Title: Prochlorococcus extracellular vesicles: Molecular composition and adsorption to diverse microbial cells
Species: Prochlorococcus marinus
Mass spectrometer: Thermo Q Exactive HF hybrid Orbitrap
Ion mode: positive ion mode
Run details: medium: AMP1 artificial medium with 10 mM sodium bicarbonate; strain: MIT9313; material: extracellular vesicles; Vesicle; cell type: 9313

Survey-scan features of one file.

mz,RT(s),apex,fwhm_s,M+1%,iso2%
96.922,226,5.0e4,17,-,-
185.092,226,3.9e4,36,-,-
121.040,227,6.1e4,37,-,-
383.218,228,4.7e4,12,-,-
406.203,228,4.2e4,45,-,-
313.044,231,4.8e4,302,-,-
421.173,232,4.9e4,95,-,-
340.882,232,4.5e4,11,-,-
223.217,232,4.3e4,62,-,-
803.559,232,4.0e4,25,-,-
150.112,232,4.3e5,13,-,-
375.049,232,4.6e4,22,-,-
680.480,232,4.4e4,48,-,-
476.264,232,4.2e4,43,-,-
102.034,232,3.9e4,30,-,-
270.155,237,8.7e4,17,-,-
253.128,238,9.0e4,19,-,-
124.041,238,7.3e4,29,-,-
274.057,238,4.5e4,26,-,-
162.112,240,9.9e4,35,-,-
223.977,242,1.2e5,306,-,-
275.110,242,6.5e4,31,-,-
256.059,242,4.7e4,12,-,-
450.150,243,4.0e4,27,-,-
153.066,243,4.0e4,13,-,-
373.093,244,1.6e5,321,-,-
392.292,245,4.3e4,20,-,-
324.077,250,4.4e4,35,-,-
214.108,250,3.9e4,9,-,-
127.062,251,3.8e5,127,-,-
105.045,251,6.0e4,472,-,-
86.097,251,4.7e4,24,-,-
192.088,251,4.3e4,52,-,-
413.076,251,4.1e4,12,-,-
273.207,252,5.1e4,11,-,-
198.112,252,4.5e4,9,-,-
319.055,253,2.3e5,36,-,-
335.978,253,1.6e5,239,-,-
288.944,253,1.2e5,228,-,-
123.941,253,6.9e4,33,-,-
266.007,253,5.4e4,211,-,-
204.124,253,4.6e4,52,-,-
96.922,253,4.6e4,13,-,-
200.093,253,4.3e4,8,-,-
306.181,253,4.2e4,114,-,-
168.088,254,4.1e4,28,-,-
169.134,254,3.9e4,10,-,-
362.900,254,3.9e4,7,-,-
382.038,254,3.9e4,7,-,-
404.032,255,1.4e5,19,-,-
277.922,255,7.1e4,12,-,-
489.011,255,5.9e4,18,-,-
211.050,255,4.7e4,14,-,-
225.030,256,1.0e5,14,-,-
172.153,256,4.0e4,10,-,-
107.967,257,2.9e5,23,-,-
209.052,257,2.8e5,16,-,-
148.993,257,1.8e5,23,-,-
273.298,257,5.1e4,40,-,-
338.342,258,3.2e5,197,-,-
199.157,258,1.0e5,8,-,-
192.944,258,9.6e4,18,-,-
294.952,258,7.3e4,243,-,-
168.025,258,7.3e4,14,-,-
147.959,258,5.1e4,31,-,-
319.895,258,5.0e4,14,-,-
131.082,258,4.7e4,108,-,-
239.223,258,4.4e4,12,-,-
259.255,258,4.3e4,36,-,-
185.092,258,4.3e4,23,-,-
192.124,258,4.2e4,33,-,-
120.081,258,4.1e4,41,-,-
338.087,258,4.0e4,13,-,-
259.191,259,1.0e5,4,-,-
306.030,259,9.6e4,212,-,-
530.143,259,6.9e4,33,-,-
227.175,259,5.7e4,10,-,-
454.103,259,4.8e4,103,-,-
282.030,259,4.4e4,46,-,-
432.280,259,4.1e4,31,-,-
407.375,260,1.1e5,8,-,-
238.168,260,1.1e5,6,-,-
390.348,260,8.9e4,10,-,-
231.116,260,6.1e4,58,-,-
200.165,260,4.8e4,6,-,-
181.127,261,1.1e5,6,-,-
251.212,261,8.4e4,7,-,-
315.301,261,6.9e4,7,-,-
263.248,261,5.3e4,30,-,-
365.207,261,5.3e4,29,-,-
124.041,261,5.2e4,21,-,-
164.101,261,5.0e4,4,-,-
186.222,262,1.8e5,62,-,-
200.237,262,4.0e4,12,-,-
241.227,263,1.3e5,7,-,-
138.092,263,4.4e4,58,-,-
237.196,263,4.2e4,33,-,-
230.194,263,3.9e4,16,-,-
197.103,264,4.1e4,22,-,-
96.922,268,4.6e4,11,-,-
266.173,268,4.6e4,23,-,-
216.124,268,4.0e4,8,-,-
231.084,269,1.1e5,26,-,-
399.308,269,6.5e4,167,-,-
425.287,269,5.4e4,190,-,-
185.115,269,5.3e4,86,-,-
226.129,269,5.0e4,19,-,-
152.093,269,4.5e4,15,-,-
153.113,269,4.0e4,24,-,-
265.264,269,3.9e4,19,-,-
209.102,270,1.3e5,29,-,-
134.118,270,4.4e4,13,-,-
89.080,273,5.5e4,232,-,-
94.546,273,4.1e4,28,-,-
178.098,274,4.7e4,138,-,-
165.102,274,4.3e4,76,-,-
231.186,274,4.1e4,11,-,-
117.103,275,2.2e5,10,-,-
198.124,276,4.1e4,10,-,-
124.041,278,6.9e4,18,-,-
172.133,278,4.2e4,50,-,-
406.343,280,9.3e4,263,-,-
146.925,280,6.4e4,79,-,-
450.150,280,5.3e4,43,-,-
413.076,280,4.9e4,38,-,-
293.018,280,4.0e4,12,-,-
406.203,281,4.3e4,24,-,-
98.097,281,4.0e4,25,-,-
452.395,282,9.9e4,79,-,-
420.332,283,4.7e4,147,-,-
199.119,283,4.7e4,42,-,-
492.324,284,4.3e4,126,-,-
463.163,284,7.9e4,77,-,-
124.041,284,6.1e4,7,-,-
181.102,284,5.8e4,28,-,-
127.073,284,4.9e4,23,-,-
473.147,284,4.7e4,59,-,-
506.040,285,5.6e4,235,-,-
234.918,289,2.0e5,56,-,-
250.892,289,9.3e4,61,-,-
309.131,289,6.8e4,65,-,-
220.119,289,6.3e4,18,-,-
292.876,289,4.1e4,32,-,-
194.129,289,3.9e4,26,-,-
268.014,290,4.5e5,356,-,-
443.334,290,6.3e4,209,-,-
150.108,290,5.8e4,27,-,-
457.350,290,5.7e4,108,-,-
496.421,290,4.9e4,155,-,-
277.095,290,4.5e4,9,-,-
232.119,290,4.2e4,42,-,-
124.041,291,6.2e4,15,-,-
160.902,292,1.7e5,89,-,-
340.882,292,7.1e4,25,-,-
180.138,292,6.1e4,129,-,-
351.952,292,5.2e4,204,-,-
135.097,292,4.7e4,34,-,-
353.353,292,4.6e4,5,-,-
392.292,292,4.5e4,40,-,-
244.002,292,4.5e4,13,-,-
169.134,292,4.0e4,36,-,-
96.922,293,4.4e4,54,-,-
218.104,293,4.1e4,40,-,-
123.941,293,4.1e4,68,-,-
120.091,293,4.0e4,40,-,-
107.061,293,3.9e4,32,-,-
232.154,294,5.0e4,32,-,-
375.049,294,5.0e4,51,-,-
304.285,294,4.6e4,253,-,-
152.093,294,4.1e4,34,-,-
86.080,294,4.1e4,7,-,-
94.546,295,5.6e4,30,-,-
147.959,296,4.3e4,8,-,-
84.081,296,4.2e4,37,-,-
394.353,297,1.2e5,220,-,-
438.379,297,1.1e5,235,-,-
140.682,297,8.5e4,14,-,-
141.547,297,8.1e4,13,-,-
82.946,297,3.9e4,15,-,-
120.102,298,1.5e5,12,-,-
192.088,300,4.1e4,21,-,-
382.150,301,4.8e4,26,-,-
112.062,303,1.2e5,15,-,-
531.201,304,4.3e5,109,18,-
258.170,304,2.3e5,24,16,-
452.147,304,2.2e5,189,-,-
405.135,304,1.4e5,25,-,-
384.157,304,1.3e5,24,-,-
153.113,304,3.9e4,18,-,-
408.368,305,7.0e4,107,-,-
140.057,305,4.1e4,23,-,-
140.143,305,3.9e4,10,-,-
334.022,306,6.2e4,91,-,-
290.884,307,8.0e4,25,-,-
168.102,307,5.1e4,24,-,-
392.098,308,7.9e4,195,-,-
365.207,308,4.6e4,72,-,-
310.926,309,5.1e4,117,-,-
283.166,310,1.1e5,44,-,-
101.116,310,4.0e4,21,-,-
173.128,313,4.7e4,90,-,-
225.123,314,4.0e4,54,-,-
94.546,316,4.7e4,24,-,-
124.041,318,7.3e4,25,-,-
114.055,320,4.1e4,11,-,-
216.159,321,5.9e4,38,-,-
142.123,326,7.2e4,17,-,-
273.298,326,4.8e4,6,-,-
392.292,329,4.4e4,22,-,-
192.088,329,4.3e4,36,-,-
154.061,329,4.2e4,10,-,-
125.090,330,4.4e4,44,-,-
340.882,330,4.0e4,15,-,-
530.143,338,5.6e4,98,-,-
124.041,340,6.8e4,32,-,-
482.405,340,5.8e4,263,-,-
235.081,341,1.3e5,390,-,-
213.196,341,8.1e4,21,-,-
406.203,341,5.5e4,108,-,-
204.124,343,4.4e4,27,-,-
188.958,344,5.2e4,236,-,-
218.103,344,4.5e4,55,-,-
107.061,345,4.0e4,53,-,-
724.506,347,4.2e4,18,-,-
106.065,347,3.9e4,20,-,-
105.066,348,4.4e4,19,-,-
231.186,348,4.3e4,35,-,-
192.088,352,4.4e4,42,-,-
96.922,352,4.4e4,33,-,-
450.150,352,3.9e4,28,-,-
232.119,353,4.6e4,29,-,-
340.882,353,4.4e4,21,-,-
138.092,353,4.0e4,16,-,-
82.946,353,3.9e4,22,-,-
436.152,353,3.9e4,22,-,-
94.546,356,4.0e4,25,-,-
492.324,357,4.4e4,89,-,-
680.480,358,4.0e4,71,-,-
122.007,358,3.9e4,16,-,-
124.041,360,6.3e4,9,-,-
128.131,365,1.6e5,26,-,-
174.137,367,3.3e5,26,-,-
193.134,368,1.3e5,423,-,-
167.079,368,1.0e5,12,-,-
376.319,368,7.6e4,96,-,-
339.345,368,7.1e4,210,-,-
352.321,368,6.8e4,74,-,-
292.876,368,4.7e4,19,-,-
168.088,371,4.0e4,65,-,-
324.077,372,4.0e4,16,-,-
120.056,372,3.9e4,8,-,-
124.041,372,7.4e4,19,-,-
432.238,372,6.4e4,338,-,-
350.327,372,5.2e4,204,-,-
316.321,372,4.0e4,15,-,-
200.093,372,4.0e4,6,-,-
127.073,376,4.1e4,64,-,-
194.128,377,4.7e4,65,-,-
264.145,377,4.5e4,221,-,-
383.218,377,4.2e4,38,-,-
153.139,378,9.9e4,300,-,-
215.125,378,8.3e4,37,-,-
112.062,378,8.1e4,26,-,-
392.098,378,7.9e4,161,-,-
172.976,378,7.3e4,14,-,-
182.173,378,6.1e4,345,-,-
195.149,378,5.5e4,249,-,-
106.066,378,4.8e4,17,-,-
292.876,378,4.7e4,6,-,-
154.061,378,4.5e4,58,-,-
457.350,378,4.5e4,16,-,-
266.173,378,4.4e4,76,-,-
450.150,378,4.2e4,6,-,-
204.124,378,4.1e4,34,-,-
187.098,378,3.9e4,12,-,-
432.280,379,4.6e4,90,-,-
84.081,379,4.3e4,35,-,-
86.097,379,4.2e4,14,-,-
91.095,379,4.1e4,15,-,-
135.121,380,4.9e4,12,-,-
147.080,380,4.0e4,13,-,-
724.506,380,3.9e4,34,-,-
198.113,381,4.7e4,175,-,-
365.207,381,4.6e4,62,-,-
271.151,381,4.5e4,8,-,-
98.097,382,1.5e5,37,-,-
163.076,382,6.7e4,281,-,-
399.251,382,5.1e4,191,-,-
223.217,382,4.2e4,101,-,-
239.175,382,4.0e4,38,-,-
185.165,383,2.9e5,29,14,-
199.108,384,5.9e4,111,-,-
185.115,384,5.1e4,33,-,-
247.180,384,4.1e4,35,-,-
102.034,384,4.0e4,13,-,-
421.173,385,5.6e4,151,-,-
273.298,387,4.7e4,62,-,-
209.201,388,5.3e4,284,-,-
224.176,388,4.1e4,50,-,-
183.073,388,4.0e4,11,-,-
124.041,391,7.2e4,8,-,-
152.093,391,4.2e4,58,-,-
405.200,392,1.8e5,326,-,-
365.136,392,5.5e4,42,-,-
256.059,392,4.6e4,148,-,-
91.030,392,4.5e4,258,-,-
266.173,392,3.9e4,20,-,-
454.102,392,3.9e4,21,-,-
105.043,393,2.9e5,24,-,-
261.121,393,1.9e5,210,-,-
168.946,393,1.8e5,25,-,-
274.910,393,1.3e5,27,-,-
144.102,393,1.2e5,135,-,-
80.949,393,1.2e5,6,-,-
215.175,393,8.6e4,292,-,-
198.149,393,5.8e4,248,-,-
146.925,393,5.8e4,25,-,-
340.882,393,5.4e4,16,-,-
494.043,393,5.4e4,59,-,-
277.095,393,5.0e4,11,-,-
123.941,393,4.8e4,9,-,-
263.248,393,4.7e4,29,-,-
138.092,393,4.4e4,23,-,-
292.876,393,4.4e4,7,-,-
227.183,393,4.3e4,8,-,-
302.139,393,4.0e4,14,-,-
229.141,393,3.9e4,24,-,-
270.279,394,1.3e5,266,-,-
184.920,394,8.3e4,24,-,-
238.191,394,7.8e4,33,-,-
209.165,394,6.7e4,469,-,-
306.181,394,5.0e4,138,-,-
210.124,394,5.0e4,30,-,-
96.922,394,4.8e4,21,-,-
473.147,396,5.4e4,16,-,-
181.170,397,5.2e5,486,-,-
452.147,397,3.0e5,61,-,-
245.201,397,1.6e5,485,-,-
210.160,397,1.2e5,236,-,-
237.233,397,1.1e5,468,-,-
195.186,397,7.9e4,498,-,-
129.139,397,7.6e4,128,-,-
240.142,397,7.5e4,85,-,-
223.180,397,7.3e4,465,-,-
175.108,397,7.3e4,136,-,-
371.363,397,6.7e4,61,-,-
555.318,397,5.9e4,145,-,-
496.421,397,5.3e4,29,-,-
239.175,397,5.3e4,15,-,-
492.324,397,5.2e4,15,-,-
436.152,397,5.0e4,34,-,-
225.123,397,4.4e4,39,-,-
476.306,397,4.2e4,18,-,-
413.076,397,4.1e4,8,-,-
301.260,397,4.1e4,12,-,-
169.134,397,4.0e4,54,-,-
147.080,398,3.9e4,7,-,-
305.157,399,4.5e4,100,-,-
199.181,400,5.6e5,27,-,-
265.264,400,4.3e4,36,-,-
238.119,402,6.6e4,150,-,-
274.057,402,5.3e4,48,-,-
102.034,403,4.7e4,10,-,-
335.158,404,7.1e4,111,-,-
188.958,404,4.8e4,11,-,-
225.160,404,4.4e4,16,-,-
680.480,404,4.1e4,35,-,-
211.144,405,1.0e5,87,-,-
116.144,405,4.0e4,12,-,-
172.206,406,4.3e4,22,-,-
261.160,407,4.4e4,11,-,-
183.073,408,4.6e4,22,-,-
196.144,410,6.9e4,188,-,-
390.348,410,6.2e4,57,-,-
107.061,410,5.8e4,132,-,-
120.081,410,4.8e4,65,-,-
399.308,410,4.6e4,9,-,-
610.184,411,1.8e5,9,48,-
112.062,411,9.0e4,23,-,-
144.081,411,8.6e4,20,-,-
200.184,411,7.8e4,24,-,-
179.064,411,5.7e4,7,-,-
436.152,411,5.6e4,51,-,-
86.097,411,4.1e4,20,-,-
103.087,412,4.3e5,95,-,-
119.082,412,3.5e5,13,-,-
158.096,412,9.4e4,45,-,-
96.064,412,8.7e4,136,-,-
92.037,412,8.1e4,47,-,-
172.153,412,5.3e4,30,-,-
445.165,413,1.4e5,298,-,-
159.113,413,6.0e4,132,-,-
173.129,413,5.8e4,131,-,-
146.081,413,5.2e4,86,-,-
172.977,413,4.6e4,17,-,-
86.080,413,4.6e4,5,-,-
216.066,413,4.2e4,9,-,-
323.057,413,4.1e4,8,-,-
164.093,414,1.6e5,129,-,-
187.144,414,1.0e5,172,-,-
